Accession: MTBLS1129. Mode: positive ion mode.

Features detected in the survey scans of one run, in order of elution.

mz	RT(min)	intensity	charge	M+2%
273.163	7.03	5.9e3	-	-
500.242	7.03	4.1e3	-	-
290.138	7.03	3.8e3	-	-
832.583	7.03	2.9e3	1	-
541.294	7.04	4.9e3	2	-
556.444	7.04	3.6e3	-	-
370.365	7.05	6.3e3	1	-
514.333	7.05	5.6e3	2	-
647.289	7.05	5.2e3	-	-
105.109	7.05	4.4e3	-	-
531.307	7.05	3.8e3	2	-
526.023	7.05	1.5e4	-	-
646.277	7.05	1.3e4	-	-
546.774	7.05	8.2e3	-	-
614.334	7.05	6.6e3	1	-
303.191	7.05	6.1e3	2	-
535.356	7.05	6.0e3	2	-
552.330	7.05	5.0e3	2	-
283.179	7.05	4.8e3	-	-
375.216	7.05	3.1e3	3	-
312.163	7.05	3.1e3	-	-
805.023	7.05	3.0e3	1	-
333.620	7.05	2.6e3	2	-
299.653	7.05	2.6e3	-	-
388.202	7.05	2.6e3	2	-
323.638	7.06	1.6e4	2	-
592.346	7.06	8.6e3	1	21
184.072	7.06	7.8e3	-	-
294.186	7.06	7.6e3	2	-
626.303	7.06	7.1e3	-	-
530.378	7.06	6.3e3	-	-
554.334	7.06	5.9e3	2	-
273.670	7.06	5.1e3	2	-
630.302	7.06	4.1e3	-	-
177.956	7.06	3.7e3	-	-
585.827	7.06	3.1e3	-	-
332.129	7.06	2.9e3	-	-
331.627	7.06	2.7e3	-	-
312.157	7.06	2.6e3	-	-
333.625	7.06	2.6e3	2	-
272.656	7.06	2.5e3	-	-
625.311	7.06	1.3e4	-	-
332.626	7.06	6.1e3	2	-
315.649	7.06	5.9e3	2	-
805.537	7.06	4.0e3	-	-
735.416	7.07	1.1e4	1	-
512.415	7.07	4.6e3	1	-
283.175	7.07	4.5e3	-	-
600.401	7.07	3.6e3	1	-
468.389	7.09	3.8e3	-	-
473.346	7.09	3.4e3	-	-
475.280	7.09	3.9e3	-	-
429.320	7.10	3.9e3	-	-
184.001	7.11	4.8e3	-	-
385.292	7.11	4.7e3	-	-
419.258	7.11	3.2e3	-	-
359.240	7.11	2.8e3	-	-
341.264	7.12	7.5e3	-	-
442.298	7.12	4.7e3	-	-
398.761	7.12	2.9e3	-	-
359.235	7.12	2.8e3	-	-
441.297	7.13	1.8e4	1	-
297.239	7.13	4.9e3	-	-
239.962	7.13	3.3e3	-	-
372.271	7.13	3.1e3	2	-
530.321	7.13	2.7e3	-	-
238.943	7.13	2.5e3	-	-
508.340	7.13	1.5e4	1	-
724.532	7.13	3.6e3	-	-
166.104	7.14	2.7e3	-	-
225.911	7.14	9.2e3	-	-
124.962	7.14	2.7e3	-	-
167.986	7.15	3.3e3	-	-
572.369	7.15	1.1e4	1	-
294.669	7.15	8.8e3	2	-
371.764	7.15	5.0e3	-	-
357.136	7.15	2.9e3	-	-
621.435	7.16	7.1e3	-	-
125.083	7.16	6.9e3	-	-
472.361	7.16	3.4e3	-	-
201.973	7.16	2.8e3	-	-
790.561	7.17	2.6e3	-	-
428.334	7.17	4.1e3	-	-
412.777	7.17	3.7e3	-	-
201.977	7.17	2.5e3	-	-
399.769	7.19	4.9e3	-	-
706.523	7.19	4.3e3	1	-
409.163	7.20	7.7e3	1	-
471.136	7.20	4.7e3	1	-
325.201	7.21	1.7e4	1	22
347.195	7.21	9.5e3	1	-
267.210	7.21	7.6e3	-	-
357.143	7.21	5.6e3	1	-
383.276	7.21	3.1e3	-	-
280.098	7.21	2.9e3	-	-
526.314	7.22	1.0e4	1	-
422.726	7.22	3.6e3	-	-
300.288	7.22	3.3e3	-	-
463.260	7.22	2.9e3	1	-
282.638	7.22	2.8e3	-	-
762.602	7.22	2.7e3	-	-
461.234	7.22	1.9e4	1	-
294.315	7.22	1.8e4	1	-
445.268	7.22	8.6e3	1	-
735.414	7.22	7.5e3	1	14
534.304	7.22	4.5e3	1	-
567.271	7.22	4.0e3	-	-
265.163	7.22	2.9e3	-	-
790.552	7.22	2.8e3	1	-
548.294	7.22	2.7e3	-	-
247.167	7.22	2.5e3	-	-
510.291	7.23	1.3e4	1	-
522.248	7.23	9.5e3	1	45
485.303	7.23	9.2e3	2	-
388.392	7.23	6.0e3	1	-
550.280	7.23	5.6e3	-	-
312.325	7.23	5.6e3	1	-
448.316	7.23	5.0e3	-	-
805.547	7.23	4.7e3	-	-
466.831	7.23	4.7e3	-	-
261.646	7.23	4.5e3	-	-
502.258	7.23	4.1e3	1	-
392.288	7.23	3.6e3	-	-
753.522	7.23	3.3e3	1	-
484.251	7.24	6.6e3	-	-
282.140	7.24	2.6e3	-	-
530.359	7.24	5.6e3	1	-
572.261	7.25	3.4e3	-	-
510.391	7.25	1.5e4	1	-
733.402	7.25	7.0e3	1	-
734.401	7.25	2.9e3	-	-
456.402	7.26	9.0e3	1	-
445.119	7.27	4.9e3	1	-
501.083	7.27	3.0e3	1	-
124.959	7.28	2.7e3	-	-
335.147	7.28	2.9e3	-	-
317.179	7.29	4.9e3	1	-
166.106	7.29	2.6e3	-	-
279.229	7.29	1.5e4	1	-
229.142	7.30	4.7e3	-	-
751.411	7.31	6.2e3	-	-
337.104	7.31	3.8e3	1	-
410.763	7.31	3.2e3	-	-
273.914	7.31	2.6e3	-	-
437.195	7.31	3.8e3	-	-
514.326	7.31	2.5e3	-	-
100.510	7.32	4.4e3	-	-
371.264	7.33	1.1e4	-	-
377.264	7.33	3.3e3	-	-
236.073	7.33	2.6e3	-	-
225.908	7.33	7.8e3	1	-
413.269	7.33	6.6e3	-	-
263.237	7.33	3.4e3	-	-
548.407	7.33	2.7e3	1	-
340.391	7.34	4.6e3	-	-
516.384	7.34	2.7e3	-	-
338.339	7.34	2.6e3	-	-
112.975	7.35	2.9e3	-	-
478.327	7.36	5.0e3	-	-
407.269	7.36	3.6e3	1	-
398.760	7.36	2.9e3	-	-
504.343	7.36	2.7e3	-	-
311.252	7.37	2.9e3	-	-
326.305	7.37	3.7e3	-	-
201.975	7.38	2.8e3	-	-
361.233	7.38	1.4e4	-	-
145.954	7.38	2.6e3	-	-
166.106	7.39	3.3e3	-	-
359.240	7.39	3.2e3	-	-
305.244	7.39	2.7e3	-	-
184.984	7.40	8.6e3	-	-
472.361	7.40	4.5e3	-	-
575.505	7.40	2.5e3	-	-
186.981	7.40	3.5e3	-	-
516.389	7.40	3.3e3	-	-
125.084	7.41	8.8e3	-	-
261.130	7.41	5.5e3	-	-
735.416	7.41	7.1e3	1	-
410.763	7.41	3.4e3	1	-
762.599	7.41	3.3e3	-	-
736.416	7.41	2.8e3	-	-
91.007	7.41	2.7e3	-	-
111.091	7.41	2.6e3	-	-
492.345	7.42	1.8e4	-	-
143.958	7.42	6.9e3	-	-
788.607	7.42	5.3e3	-	-
166.101	7.43	3.2e3	-	-
354.284	7.43	3.8e3	-	-
109.074	7.43	2.5e3	-	-
182.961	7.44	4.4e3	-	-
460.270	7.44	2.8e3	-	-
163.097	7.44	2.5e3	-	-
546.484	7.45	7.2e3	1	-
218.151	7.45	2.9e3	-	-
293.224	7.46	7.3e3	1	-
665.469	7.46	6.0e3	-	-
452.169	7.46	3.6e3	-	-
812.610	7.46	3.1e3	-	-
746.592	7.46	3.0e3	-	-
259.166	7.46	2.8e3	-	-
147.930	7.46	2.5e3	-	-
351.217	7.47	1.5e4	1	16
435.181	7.47	7.0e3	-	-
383.165	7.47	4.5e3	1	-
247.167	7.47	3.9e3	-	-
453.159	7.47	3.3e3	1	-
578.519	7.47	3.1e3	-	-
754.532	7.47	3.0e3	-	-
128.061	7.47	2.6e3	-	-
453.152	7.47	3.0e3	-	-
834.593	7.47	2.7e3	-	-
189.113	7.47	2.6e3	-	-
305.246	7.48	8.5e3	1	-
669.416	7.48	5.5e3	-	-
762.602	7.48	4.3e3	-	-
480.344	7.48	3.1e3	-	-
225.911	7.49	5.9e3	-	-
310.308	7.49	3.1e3	-	-
679.418	7.49	5.5e3	1	-
371.771	7.49	3.5e3	-	-
378.297	7.50	5.4e3	-	-
133.063	7.50	4.0e3	-	-
284.910	7.50	3.6e3	-	-
502.330	7.50	3.2e3	-	-
280.098	7.51	6.4e3	-	-
310.312	7.51	5.6e3	-	-
149.081	7.51	4.6e3	-	-
359.243	7.51	3.2e3	-	-
604.536	7.51	2.8e3	-	-
516.384	7.51	2.7e3	1	-
343.285	7.52	1.1e4	-	-
256.263	7.52	1.1e4	1	-
215.092	7.52	5.0e3	-	-
355.283	7.52	3.3e3	-	-
247.167	7.52	2.6e3	-	-
575.496	7.52	2.6e3	-	-
125.084	7.52	9.7e3	-	-
744.588	7.52	3.6e3	-	-
384.307	7.52	2.5e3	-	-
352.177	7.54	7.9e3	-	-
334.204	7.54	3.8e3	-	-
311.151	7.54	7.4e3	1	41
219.210	7.54	7.1e3	-	-
354.174	7.54	2.8e3	-	-
318.226	7.54	2.8e3	-	-
255.232	7.54	2.6e3	-	-
237.222	7.55	1.9e4	-	-
735.671	7.55	1.6e4	-	-
755.492	7.55	3.3e3	-	-
167.986	7.55	2.9e3	-	-
377.185	7.56	1.3e4	2	-
796.545	7.56	8.3e3	1	-
742.775	7.56	6.4e3	-	-
455.181	7.56	1.8e4	1	-
721.185	7.56	1.4e4	-	-
714.737	7.56	1.4e4	-	-
377.181	7.56	1.3e4	2	-
738.398	7.56	1.2e4	1	-
473.415	7.56	7.8e3	-	-
753.360	7.56	6.9e3	1	48
804.399	7.56	6.6e3	1	-
378.183	7.56	6.5e3	2	-
360.210	7.56	6.4e3	2	-
325.138	7.56	5.4e3	-	-
585.318	7.56	2.6e3	-	-
159.076	7.57	1.1e4	-	-
529.256	7.57	5.0e3	-	-
626.393	7.57	3.0e3	-	-
588.438	7.58	2.9e3	-	-
627.533	7.58	9.4e3	1	-
762.589	7.58	8.5e3	-	-
700.486	7.58	6.2e3	-	-
217.158	7.58	6.0e3	-	-
131.085	7.58	4.3e3	-	-
757.374	7.58	4.1e3	1	-
105.070	7.58	3.0e3	-	-
175.147	7.58	2.9e3	-	-
167.106	7.58	2.9e3	-	-
588.445	7.58	2.8e3	-	-
443.121	7.58	2.7e3	-	-
147.116	7.58	2.5e3	-	-
669.415	7.59	1.7e4	1	10
733.381	7.59	1.6e4	1	-
754.533	7.59	1.3e4	1	-
359.165	7.59	1.3e4	-	-
687.389	7.59	1.2e4	1	42
207.136	7.59	1.2e4	1	-
592.469	7.59	1.1e4	1	10
603.534	7.59	9.5e3	1	-
766.568	7.59	8.7e3	-	-
605.549	7.59	8.0e3	1	-
411.180	7.59	7.8e3	1	-
813.682	7.59	7.0e3	1	20
365.164	7.59	6.6e3	-	-
812.609	7.59	6.1e3	-	-
802.536	7.59	5.7e3	-	-
128.061	7.59	5.6e3	-	-
245.227	7.59	5.6e3	-	-
223.167	7.59	5.3e3	-	-
790.558	7.59	5.3e3	1	-
203.178	7.59	5.1e3	-	-
115.053	7.59	4.9e3	-	-
209.154	7.59	4.3e3	-	-
135.117	7.59	4.2e3	-	-
358.164	7.59	3.8e3	-	-
191.180	7.59	3.8e3	-	-
193.121	7.59	3.4e3	-	-
121.101	7.59	3.4e3	-	-
506.493	7.59	3.3e3	1	-
346.272	7.59	3.3e3	-	-
484.468	7.59	3.3e3	-	-
91.054	7.59	3.2e3	-	-
189.126	7.59	3.2e3	-	-
599.502	7.59	3.1e3	1	-
625.517	7.59	3.1e3	-	-
876.570	7.59	3.0e3	1	-
145.100	7.59	3.0e3	-	-
163.148	7.59	2.9e3	-	-
151.147	7.59	2.9e3	-	-
137.132	7.59	2.6e3	-	-
118.064	7.59	1.9e4	-	-
259.170	7.59	9.7e3	-	-
734.566	7.59	8.0e3	-	-
577.519	7.59	6.1e3	1	-
678.506	7.59	5.6e3	1	-
820.518	7.59	5.3e3	1	-
746.575	7.59	5.2e3	-	-
782.851	7.59	5.0e3	-	-
417.198	7.59	4.7e3	-	-
666.475	7.59	4.7e3	-	-
249.185	7.59	4.7e3	-	-
675.432	7.59	4.6e3	1	-
772.609	7.59	4.0e3	-	-
872.537	7.59	4.0e3	1	-
177.163	7.59	3.8e3	-	-
846.522	7.59	3.0e3	-	-
575.505	7.59	3.0e3	-	-
848.541	7.59	3.0e3	-	-
629.544	7.59	2.9e3	1	-
601.517	7.59	2.9e3	1	-
429.155	7.59	2.9e3	-	-
566.454	7.59	2.8e3	-	-
161.095	7.59	2.6e3	-	-
119.085	7.59	2.5e3	-	-
413.262	7.60	8.1e3	-	-
850.550	7.60	4.9e3	1	-
774.609	7.60	3.6e3	-	-
485.188	7.60	2.5e3	-	-
480.343	7.60	7.3e3	1	-
770.608	7.60	2.8e3	1	-
463.213	7.62	3.7e3	-	-
740.480	7.62	3.0e3	-	-
425.286	7.62	8.9e3	-	-
410.763	7.62	2.6e3	-	-
445.336	7.63	3.2e3	-	-
623.315	7.63	6.8e3	1	-
343.788	7.63	5.2e3	-	-
236.073	7.63	2.8e3	-	-
341.304	7.64	4.5e3	1	-
125.082	7.65	8.8e3	-	-
359.243	7.65	3.6e3	-	-
820.526	7.65	3.2e3	-	-
460.272	7.65	2.8e3	-	-
189.115	7.65	2.7e3	-	-
565.313	7.65	2.5e3	-	-
280.098	7.65	3.4e3	-	-
174.128	7.65	3.3e3	-	-
369.209	7.66	1.1e4	1	-
163.098	7.66	2.6e3	-	-
387.181	7.66	1.5e4	1	33
112.999	7.66	2.5e3	-	-
375.226	7.67	1.3e4	1	-
343.286	7.67	1.2e4	-	-
709.487	7.67	3.2e3	-	-
169.026	7.67	5.8e3	-	-
147.933	7.67	2.8e3	-	-
713.445	7.68	3.8e3	-	-
259.242	7.68	2.6e3	-	-
796.579	7.68	5.3e3	-	-
147.115	7.68	3.3e3	-	-
820.517	7.69	1.1e4	1	-
546.485	7.69	9.6e3	1	-
794.577	7.69	9.2e3	-	-
872.531	7.69	8.3e3	1	-
802.534	7.69	8.2e3	-	-
666.481	7.69	7.1e3	1	-
393.201	7.69	6.3e3	1	-
614.450	7.69	6.2e3	1	-
707.374	7.69	5.6e3	-	-
437.195	7.69	5.1e3	-	-
175.147	7.69	4.7e3	-	-
161.132	7.69	4.5e3	-	-
189.164	7.69	4.4e3	-	-
764.546	7.69	4.3e3	1	-
742.531	7.69	3.9e3	-	-
816.583	7.69	3.9e3	-	-
725.830	7.69	3.6e3	-	-
722.506	7.69	3.6e3	-	-
207.173	7.69	3.4e3	-	-
818.598	7.69	3.0e3	-	-
